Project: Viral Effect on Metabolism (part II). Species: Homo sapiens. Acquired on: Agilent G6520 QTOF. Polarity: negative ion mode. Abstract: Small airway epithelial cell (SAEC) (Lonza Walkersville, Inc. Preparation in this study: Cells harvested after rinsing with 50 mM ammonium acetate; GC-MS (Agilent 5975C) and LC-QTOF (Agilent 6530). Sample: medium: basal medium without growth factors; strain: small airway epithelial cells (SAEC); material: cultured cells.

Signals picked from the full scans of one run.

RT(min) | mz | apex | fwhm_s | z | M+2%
27.11 | 431.278 | 1.6e3 | 4 | - | -
27.11 | 503.296 | 1.3e3 | 6 | - | -
27.11 | 194.985 | 1.3e3 | 22 | - | -
27.11 | 440.268 | 1.2e3 | 32 | - | -
27.11 | 409.198 | 1.1e3 | 25 | - | -
27.13 | 516.301 | 1.3e3 | 20 | - | -
27.13 | 580.964 | 1.2e3 | 28 | - | -
27.13 | 471.279 | 1.2e3 | 21 | - | -
27.15 | 235.113 | 1.9e3 | 84 | - | -
27.15 | 617.364 | 1.5e3 | 11 | - | -
27.15 | 486.264 | 1.2e3 | 36 | - | -
27.16 | 488.292 | 1.9e3 | 21 | - | -
27.16 | 263.044 | 1.8e3 | 18 | - | -
27.16 | 783.442 | 1.4e3 | 113 | - | -
27.18 | 254.075 | 1.6e3 | 84 | - | -
27.18 | 626.386 | 1.4e3 | 17 | - | -
27.18 | 306.154 | 1.4e3 | 6 | - | -
27.18 | 589.360 | 1.3e3 | 13 | - | -
27.18 | 311.296 | 1.2e3 | 16 | - | -
27.18 | 680.959 | 1.2e3 | 13 | - | -
27.20 | 419.267 | 2.4e3 | 17 | - | -
27.20 | 474.281 | 1.9e3 | 40 | - | -
27.20 | 277.058 | 1.9e3 | 12 | - | -
27.20 | 637.365 | 1.6e3 | 38 | - | -
27.20 | 157.034 | 1.4e3 | 95 | - | -
27.20 | 309.088 | 1.3e3 | 5 | - | -
27.20 | 276.102 | 1.1e3 | 7 | - | -
27.21 | 431.267 | 1.6e3 | 14 | - | -
27.21 | 470.258 | 1.5e3 | 33 | - | -
27.21 | 375.188 | 1.5e3 | 12 | - | -
27.21 | 178.048 | 1.4e3 | 55 | - | -
27.21 | 272.034 | 1.4e3 | 23 | - | -
27.23 | 517.290 | 1.7e3 | 23 | - | -
27.23 | 584.335 | 1.6e3 | 10 | - | -
27.23 | 428.268 | 1.5e3 | 57 | - | -
27.23 | 619.346 | 1.2e3 | 34 | - | -
27.25 | 361.192 | 2.1e3 | 69 | - | -
27.25 | 507.316 | 1.3e3 | 15 | - | -
27.25 | 367.357 | 1.1e3 | 19 | - | -
27.26 | 263.105 | 1.9e3 | 13 | - | -
27.26 | 513.288 | 1.6e3 | 30 | - | -
27.28 | 195.039 | 1.8e3 | 59 | - | -
27.28 | 397.139 | 1.6e3 | 57 | - | -
27.28 | 503.292 | 1.4e3 | 8 | - | -
27.30 | 462.287 | 2.1e3 | 30 | - | -
27.30 | 464.290 | 1.6e3 | 27 | - | -
27.30 | 377.196 | 1.6e3 | 19 | - | -
27.31 | 289.122 | 1.6e3 | 27 | - | -
27.31 | 472.260 | 1.2e3 | 41 | - | -
27.31 | 606.361 | 1.2e3 | 12 | - | -
27.31 | 549.296 | 1.1e3 | 8 | - | -
27.35 | 195.037 | 2.0e3 | 8 | - | -
27.35 | 497.279 | 1.5e3 | 50 | - | -
27.35 | 431.274 | 1.5e3 | 12 | - | -
27.35 | 590.349 | 1.4e3 | 48 | - | -
27.36 | 263.040 | 2.1e3 | 10 | - | -
27.36 | 593.338 | 1.5e3 | 28 | - | -
27.36 | 443.092 | 1.3e3 | 9 | - | -
27.36 | 356.999 | 1.1e3 | 23 | - | -
27.38 | 221.038 | 2.0e3 | 6 | - | -
27.38 | 540.312 | 1.4e3 | 29 | - | -
27.38 | 503.282 | 1.3e3 | 15 | - | -
27.40 | 350.110 | 1.4e3 | 7 | - | -
27.40 | 210.974 | 1.2e3 | 41 | - | -
27.41 | 267.147 | 1.9e3 | 21 | - | -
27.41 | 637.355 | 1.6e3 | 7 | - | -
27.41 | 203.058 | 1.1e3 | 62 | - | -
27.41 | 504.312 | 1.1e3 | 7 | - | -
27.43 | 194.059 | 1.5e3 | 15 | - | -
27.43 | 356.992 | 1.3e3 | 7 | - | -
27.43 | 287.099 | 1.2e3 | 13 | - | -
27.43 | 589.360 | 1.2e3 | 34 | - | -
27.43 | 269.243 | 1.2e3 | 15 | - | -
27.43 | 157.087 | 1.2e3 | 77 | - | -
27.45 | 195.036 | 2.0e3 | 5 | - | -
27.45 | 478.307 | 1.5e3 | 11 | - | -
27.48 | 309.082 | 1.4e3 | 18 | - | -
27.48 | 306.154 | 1.2e3 | 22 | - | -
27.50 | 327.017 | 2.1e3 | 38 | - | -
27.50 | 513.284 | 1.4e3 | 81 | - | -
27.50 | 636.362 | 1.3e3 | 45 | - | -
27.50 | 502.349 | 1.2e3 | 6 | - | -
27.50 | 511.298 | 1.1e3 | 7 | - | -
27.51 | 443.088 | 1.2e3 | 9 | - | -
27.51 | 502.262 | 1.2e3 | 7 | - | -
27.51 | 168.965 | 1.1e3 | 10 | - | -
27.53 | 503.293 | 1.1e3 | 8 | - | -
27.53 | 627.358 | 1.1e3 | 15 | - | -
27.55 | 117.003 | 1.8e3 | 101 | - | -
27.55 | 272.034 | 1.4e3 | 28 | - | -
27.55 | 517.288 | 1.3e3 | 5 | - | -
27.55 | 375.189 | 1.2e3 | 8 | - | -
27.56 | 263.043 | 2.3e3 | 7 | - | -
27.56 | 261.060 | 1.3e3 | 34 | - | -
27.56 | 215.038 | 1.3e3 | 62 | - | -
27.56 | 423.096 | 1.2e3 | 34 | - | -
27.56 | 366.054 | 1.2e3 | 35 | - | -
27.58 | 377.190 | 1.7e3 | 10 | - | -
27.60 | 277.059 | 1.8e3 | 77 | - | -
27.60 | 457.291 | 1.6e3 | 50 | - | -
27.60 | 502.343 | 1.1e3 | 10 | - | -
27.61 | 419.256 | 1.7e3 | 10 | - | -
27.61 | 488.289 | 1.4e3 | 18 | - | -
27.63 | 286.913 | 1.1e3 | 52 | - | -
27.65 | 307.015 | 1.9e3 | 47 | - | -
27.65 | 601.348 | 1.2e3 | 19 | - | -
27.66 | 267.036 | 1.3e3 | 38 | - | -
27.68 | 420.251 | 1.7e3 | 19 | - | -
27.68 | 350.114 | 1.5e3 | 23 | - | -
27.68 | 515.284 | 1.4e3 | 24 | - | -
27.68 | 309.082 | 1.3e3 | 24 | - | -
27.70 | 255.025 | 1.7e3 | 15 | - | -
27.70 | 366.112 | 1.6e3 | 16 | - | -
27.70 | 590.345 | 1.2e3 | 9 | - | -
27.70 | 428.263 | 1.2e3 | 15 | - | -
27.70 | 297.152 | 1.1e3 | 14 | - | -
27.70 | 366.155 | 1.1e3 | 13 | - | -
27.71 | 477.317 | 1.7e3 | 21 | - | -
27.73 | 194.983 | 1.2e3 | 8 | - | -
27.75 | 377.194 | 1.5e3 | 23 | - | -
27.75 | 356.995 | 1.4e3 | 22 | - | -
27.75 | 429.264 | 1.3e3 | 35 | - | -
27.76 | 263.104 | 2.2e3 | 37 | - | -
27.76 | 444.262 | 1.6e3 | 20 | - | -
27.76 | 287.221 | 1.3e3 | 14 | - | -
27.76 | 372.115 | 1.2e3 | 44 | - | -
27.78 | 397.137 | 1.9e3 | 53 | - | -
27.78 | 419.263 | 1.7e3 | 7 | - | -
27.78 | 350.110 | 1.3e3 | 55 | - | -
27.78 | 234.926 | 1.3e3 | 22 | - | -
27.78 | 378.103 | 1.2e3 | 11 | - | -
27.78 | 276.050 | 1.1e3 | 19 | - | -
27.80 | 490.297 | 1.6e3 | 9 | - | -
27.80 | 269.247 | 1.2e3 | 14 | - | -
27.80 | 268.153 | 1.1e3 | 19 | - | -
27.81 | 388.134 | 1.5e3 | 49 | - | -
27.81 | 366.056 | 1.3e3 | 11 | - | -
27.81 | 409.277 | 1.1e3 | 40 | - | -
27.83 | 462.284 | 1.9e3 | 48 | - | -
27.83 | 529.278 | 1.1e3 | 10 | - | -
27.85 | 443.091 | 1.4e3 | 29 | - | -
27.85 | 663.368 | 1.1e3 | 8 | - | -
27.86 | 617.354 | 1.3e3 | 22 | - | -
27.88 | 194.937 | 1.7e3 | 11 | - | -
27.88 | 138.940 | 1.4e3 | 55 | - | -
27.90 | 263.044 | 2.2e3 | 22 | - | -
27.90 | 624.399 | 1.7e3 | 12 | - | -
27.90 | 610.353 | 1.6e3 | 69 | - | -
27.90 | 488.283 | 1.2e3 | 27 | - | -
27.91 | 294.985 | 1.2e3 | 12 | - | -
27.91 | 436.277 | 1.2e3 | 5 | - | -
27.93 | 377.190 | 1.7e3 | 77 | - | -
27.93 | 287.101 | 1.4e3 | 23 | - | -
27.93 | 470.254 | 1.3e3 | 37 | - | -
27.93 | 272.033 | 1.3e3 | 46 | - | -
27.93 | 183.009 | 1.3e3 | 35 | - | -
27.93 | 563.344 | 1.1e3 | 6 | - | -
27.95 | 248.050 | 1.2e3 | 27 | - | -
27.98 | 444.976 | 1.6e3 | 11 | - | -
27.98 | 210.972 | 1.3e3 | 9 | - | -
27.98 | 287.226 | 1.2e3 | 6 | - | -
28.00 | 327.016 | 1.9e3 | 25 | - | -
28.01 | 415.267 | 1.4e3 | 30 | - | -
28.01 | 623.369 | 1.3e3 | 38 | - | -
28.01 | 491.303 | 1.2e3 | 21 | - | -
28.03 | 255.023 | 2.1e3 | 120 | - | -
28.03 | 460.298 | 1.8e3 | 31 | - | -
28.03 | 138.939 | 1.3e3 | 31 | - | -
28.06 | 487.289 | 1.6e3 | 6 | - | -
28.06 | 423.095 | 1.3e3 | 88 | - | -
28.08 | 307.016 | 1.7e3 | 10 | - | -
28.08 | 372.110 | 1.5e3 | 5 | - | -
28.08 | 430.251 | 1.4e3 | 105 | - | -
28.10 | 501.263 | 1.1e3 | 15 | - | -
28.11 | 497.279 | 1.1e3 | 20 | - | -
28.15 | 446.277 | 1.9e3 | 6 | - | -
28.15 | 347.010 | 1.6e3 | 28 | - | -
28.15 | 137.029 | 1.5e3 | 62 | - | -
28.15 | 173.079 | 1.3e3 | 147 | - | -
28.15 | 297.154 | 1.2e3 | 32 | - | -
28.15 | 235.108 | 1.2e3 | 9 | - | -
28.16 | 337.235 | 2.1e3 | 282 | - | -
28.16 | 446.273 | 1.8e3 | 10 | - | -
28.16 | 289.120 | 1.7e3 | 31 | - | -
28.18 | 261.128 | 2.0e3 | 24 | - | -
28.18 | 539.311 | 1.2e3 | 94 | - | -
28.18 | 428.269 | 1.1e3 | 12 | - | -
28.20 | 391.239 | 2.2e3 | 7 | - | -
28.20 | 195.037 | 2.0e3 | 46 | - | -
28.20 | 450.298 | 1.6e3 | 19 | - | -
28.20 | 248.050 | 1.5e3 | 11 | - | -
28.20 | 194.986 | 1.4e3 | 33 | - | -
28.20 | 419.255 | 1.2e3 | 8 | - | -
28.21 | 221.035 | 2.3e3 | 23 | - | -
28.21 | 352.038 | 2.1e3 | 75 | - | -
28.21 | 565.326 | 1.7e3 | 26 | - | -
28.21 | 388.135 | 1.7e3 | 74 | - | -
28.21 | 637.363 | 1.3e3 | 40 | - | -
28.23 | 345.089 | 2.3e3 | 85 | - | -
28.23 | 472.259 | 1.3e3 | 41 | - | -
28.25 | 404.233 | 1.8e3 | 153 | - | -
28.25 | 276.052 | 1.2e3 | 15 | - | -
28.26 | 310.903 | 1.3e3 | 83 | - | -
28.26 | 215.035 | 1.3e3 | 13 | - | -
28.26 | 406.248 | 1.2e3 | 23 | - | -
28.26 | 234.929 | 1.2e3 | 12 | - | -
28.26 | 255.072 | 1.1e3 | 7 | - | -
28.28 | 309.083 | 1.4e3 | 32 | - | -
28.28 | 294.984 | 1.2e3 | 18 | - | -
28.30 | 287.222 | 1.4e3 | 16 | - | -
28.30 | 235.110 | 1.2e3 | 13 | - | -
28.30 | 310.905 | 1.2e3 | 18 | - | -
28.30 | 119.139 | 1.1e3 | 10 | - | -
28.31 | 261.128 | 2.0e3 | 29 | - | -
28.33 | 287.100 | 1.4e3 | 24 | - | -
28.33 | 254.073 | 1.3e3 | 11 | - | -
28.33 | 444.258 | 1.2e3 | 48 | - | -
28.35 | 471.276 | 1.2e3 | 28 | - | -
28.36 | 446.274 | 2.0e3 | 12 | - | -
28.36 | 208.934 | 1.3e3 | 9 | - | -
28.36 | 313.988 | 1.2e3 | 16 | - | -
28.38 | 341.030 | 1.6e3 | 64 | - | -
28.38 | 315.250 | 1.2e3 | 52 | - | -
28.38 | 450.304 | 1.2e3 | 29 | - | -
28.40 | 477.312 | 1.3e3 | 23 | - | -
28.41 | 590.350 | 1.3e3 | 48 | - | -
28.41 | 273.026 | 1.2e3 | 31 | - | -
28.41 | 497.275 | 1.1e3 | 39 | - | -
28.45 | 583.347 | 1.5e3 | 45 | - | -
28.46 | 195.039 | 2.0e3 | 30 | - | -
28.46 | 234.926 | 1.3e3 | 45 | - | -
28.48 | 487.285 | 1.6e3 | 33 | - | -
28.48 | 392.241 | 1.3e3 | 16 | - | -
28.50 | 361.191 | 2.1e3 | 186 | - | -
28.50 | 429.263 | 1.2e3 | 81 | - | -
28.50 | 276.049 | 1.2e3 | 9 | - | -
28.53 | 623.363 | 1.3e3 | 21 | - | -
28.55 | 624.397 | 1.2e3 | 25 | - | -
28.58 | 191.023 | 1.8e3 | 30 | - | -
28.58 | 183.008 | 1.4e3 | 69 | - | -
28.58 | 306.153 | 1.3e3 | 64 | - | -
28.60 | 352.092 | 1.9e3 | 216 | - | -
28.60 | 248.049 | 1.5e3 | 13 | - | -
28.60 | 406.245 | 1.1e3 | 11 | - | -
28.63 | 345.089 | 2.3e3 | 64 | - | -
28.63 | 417.267 | 1.9e3 | 77 | - | -
28.63 | 194.059 | 1.7e3 | 63 | - | -
28.63 | 420.249 | 1.5e3 | 19 | - | -
28.65 | 254.074 | 1.5e3 | 54 | - | -
28.65 | 210.920 | 1.5e3 | 45 | - | -
28.66 | 383.123 | 2.3e3 | 25 | - | -
28.66 | 309.080 | 1.1e3 | 11 | - | -
28.68 | 392.237 | 1.4e3 | 15 | - | -
28.68 | 372.109 | 1.2e3 | 5 | - | -
28.70 | 289.117 | 1.4e3 | 18 | - | -
28.70 | 234.051 | 1.2e3 | 15 | - | -
28.70 | 445.275 | 1.1e3 | 11 | - | -
28.71 | 194.056 | 1.9e3 | 11 | - | -
28.71 | 287.103 | 1.6e3 | 8 | - | -
28.73 | 490.296 | 1.2e3 | 17 | - | -
28.75 | 297.153 | 1.4e3 | 71 | - | -
28.75 | 470.255 | 1.3e3 | 36 | - | -
28.76 | 446.277 | 1.9e3 | 17 | - | -
28.76 | 494.969 | 1.3e3 | 41 | - | -
28.76 | 339.195 | 1.2e3 | 20 | - | -
28.76 | 610.349 | 1.2e3 | 36 | - | -
28.78 | 457.289 | 1.3e3 | 17 | - | -
28.80 | 145.034 | 1.8e3 | 240 | - | -
28.80 | 272.033 | 1.3e3 | 5 | - | -
28.81 | 383.120 | 2.2e3 | 140 | - | -
28.81 | 221.034 | 2.2e3 | 14 | - | -
28.81 | 261.127 | 1.8e3 | 14 | - | -
28.81 | 178.047 | 1.3e3 | 67 | - | -
28.81 | 372.116 | 1.3e3 | 11 | - | -
28.83 | 269.245 | 1.4e3 | 22 | - | -
28.83 | 326.025 | 1.2e3 | 16 | - | -
28.85 | 441.107 | 1.4e3 | 96 | - | -
28.85 | 406.247 | 1.3e3 | 14 | - | -
28.85 | 428.265 | 1.2e3 | 46 | - | -
28.85 | 409.199 | 1.1e3 | 40 | - | -
28.86 | 221.031 | 2.3e3 | 6 | - | -
28.86 | 476.318 | 1.8e3 | 24 | - | -
28.86 | 307.017 | 1.8e3 | 13 | - | -
28.86 | 309.082 | 1.4e3 | 50 | - | -
28.86 | 233.927 | 1.3e3 | 10 | - | -
28.88 | 415.262 | 1.3e3 | 45 | - | -
28.88 | 420.247 | 1.3e3 | 21 | - | -
28.88 | 635.364 | 1.2e3 | 22 | - | -
28.88 | 137.938 | 1.2e3 | 139 | - | -
28.88 | 430.979 | 1.1e3 | 11 | - | -
28.90 | 307.013 | 2.4e3 | 58 | - | -
28.93 | 157.033 | 1.4e3 | 52 | - | -
28.93 | 502.254 | 1.1e3 | 6 | - | -
28.93 | 415.267 | 1.1e3 | 7 | - | -
28.95 | 261.129 | 1.7e3 | 8 | - | -
28.95 | 248.053 | 1.6e3 | 23 | - | -
28.95 | 347.090 | 1.2e3 | 8 | - | -
28.96 | 178.046 | 1.4e3 | 7 | - | -
28.96 | 442.276 | 1.1e3 | 25 | - | -
28.98 | 221.035 | 2.4e3 | 6 | - | -
28.98 | 195.038 | 1.9e3 | 75 | - | -
28.98 | 480.970 | 1.2e3 | 79 | - | -
29.00 | 590.350 | 1.2e3 | 16 | - | -
29.01 | 477.300 | 1.2e3 | 13 | - | -
29.03 | 235.109 | 1.1e3 | 33 | - | -
29.03 | 326.021 | 1.1e3 | 9 | - | -
29.05 | 261.127 | 1.8e3 | 17 | - | -
29.05 | 366.053 | 1.5e3 | 78 | - | -
29.05 | 446.270 | 1.4e3 | 7 | - | -
29.05 | 194.986 | 1.3e3 | 12 | - | -
29.06 | 248.049 | 1.6e3 | 9 | - | -
29.06 | 490.302 | 1.2e3 | 15 | - | -
29.06 | 457.293 | 1.2e3 | 9 | - | -
29.08 | 462.283 | 1.6e3 | 15 | - | -
29.08 | 409.201 | 1.3e3 | 22 | - | -
29.08 | 185.153 | 1.2e3 | 62 | - | -
29.08 | 129.093 | 1.1e3 | 33 | - | -
29.10 | 489.302 | 2.0e3 | 16 | - | -
29.10 | 194.058 | 1.9e3 | 42 | - | -
29.10 | 460.297 | 1.6e3 | 44 | - | -
29.10 | 565.328 | 1.3e3 | 80 | - | -
29.10 | 444.262 | 1.1e3 | 7 | - | -
29.11 | 341.032 | 1.8e3 | 22 | - | -
29.11 | 178.047 | 1.5e3 | 54 | - | -
29.11 | 445.281 | 1.3e3 | 18 | - | -
29.11 | 234.926 | 1.1e3 | 36 | - | -
29.13 | 191.024 | 1.3e3 | 25 | - | -
29.13 | 472.254 | 1.2e3 | 9 | - | -
29.15 | 476.312 | 1.4e3 | 10 | - | -
29.15 | 289.119 | 1.4e3 | 14 | - | -
29.16 | 301.073 | 1.4e3 | 35 | - | -
29.16 | 276.052 | 1.3e3 | 24 | - | -
29.18 | 294.182 | 1.9e3 | 299 | - | -
29.18 | 408.279 | 1.6e3 | 42 | - | -
29.18 | 446.276 | 1.6e3 | 11 | - | -
29.18 | 215.038 | 1.5e3 | 66 | - | -
29.21 | 248.054 | 1.7e3 | 12 | - | -
29.23 | 269.248 | 1.6e3 | 15 | - | -
29.23 | 583.342 | 1.3e3 | 41 | - | -
29.23 | 285.262 | 1.2e3 | 49 | - | -
29.25 | 345.002 | 2.3e3 | 29 | - | -
29.25 | 191.021 | 1.5e3 | 18 | - | -
29.25 | 138.940 | 1.3e3 | 116 | - | -
29.26 | 487.290 | 1.4e3 | 11 | - | -
29.26 | 210.920 | 1.3e3 | 28 | - | -
29.26 | 276.103 | 1.2e3 | 12 | - | -
29.26 | 267.037 | 1.2e3 | 18 | - | -
29.28 | 476.318 | 1.8e3 | 56 | - | -
29.28 | 446.271 | 1.6e3 | 5 | - | -
29.28 | 315.252 | 1.2e3 | 31 | - | -
29.31 | 325.187 | 1.6e3 | 11 | - | -
29.31 | 366.108 | 1.5e3 | 37 | - | -
29.33 | 489.299 | 1.6e3 | 30 | - | -
29.35 | 463.288 | 1.9e3 | 64 | - | -
29.35 | 356.996 | 1.3e3 | 159 | - | -
29.35 | 367.061 | 1.3e3 | 5 | - | -
29.35 | 439.109 | 1.1e3 | 57 | - | -
29.36 | 267.033 | 1.2e3 | 21 | - | -
29.38 | 316.064 | 1.3e3 | 126 | - | -
29.41 | 267.147 | 2.4e3 | 111 | - | -
29.41 | 277.057 | 1.6e3 | 31 | - | -
29.41 | 268.155 | 1.4e3 | 76 | - | -
29.43 | 446.275 | 1.5e3 | 7 | - | -
29.43 | 455.116 | 1.2e3 | 20 | - | -
29.45 | 474.280 | 1.5e3 | 86 | - | -
29.45 | 350.113 | 1.1e3 | 16 | - | -
29.46 | 423.095 | 1.3e3 | 61 | - | -
29.48 | 276.050 | 1.2e3 | 50 | - | -
29.50 | 341.028 | 2.0e3 | 54 | - | -
29.50 | 388.134 | 1.5e3 | 57 | - | -
29.50 | 234.050 | 1.3e3 | 17 | - | -
29.51 | 325.184 | 1.7e3 | 19 | - | -
29.51 | 365.237 | 1.5e3 | 11 | - | -
29.51 | 352.854 | 1.2e3 | 12 | - | -
29.53 | 449.283 | 2.1e3 | 9 | - | -
29.53 | 345.000 | 2.1e3 | 4 | - | -
29.53 | 248.055 | 1.4e3 | 11 | - | -
29.53 | 350.107 | 1.3e3 | 16 | - | -
29.55 | 248.051 | 2.0e3 | 47 | - | -
29.55 | 261.127 | 1.9e3 | 43 | - | -
29.55 | 599.377 | 1.7e3 | 123 | - | -
29.56 | 307.011 | 2.1e3 | 26 | - | -
29.56 | 194.939 | 2.0e3 | 56 | - | -
29.56 | 635.364 | 1.4e3 | 36 | - | -
29.58 | 391.240 | 2.1e3 | 51 | - | -
29.60 | 267.147 | 2.0e3 | 44 | - | -
29.60 | 444.973 | 2.0e3 | 272 | - | -
29.60 | 462.279 | 1.6e3 | 31 | - | -
29.60 | 446.273 | 1.4e3 | 28 | - | -
29.63 | 420.248 | 1.3e3 | 13 | - | -
29.63 | 119.139 | 1.1e3 | 10 | - | -
29.65 | 306.151 | 1.2e3 | 24 | - | -
29.65 | 590.344 | 1.2e3 | 11 | - | -
29.66 | 115.077 | 1.8e3 | 151 | - | -
29.66 | 372.113 | 1.4e3 | 91 | - | -
29.68 | 365.244 | 1.6e3 | 10 | - | -
29.70 | 460.299 | 1.2e3 | 19 | - | -
29.71 | 289.115 | 1.3e3 | 16 | - | -
29.73 | 210.922 | 1.4e3 | 27 | - | -
29.73 | 309.085 | 1.1e3 | 11 | - | -
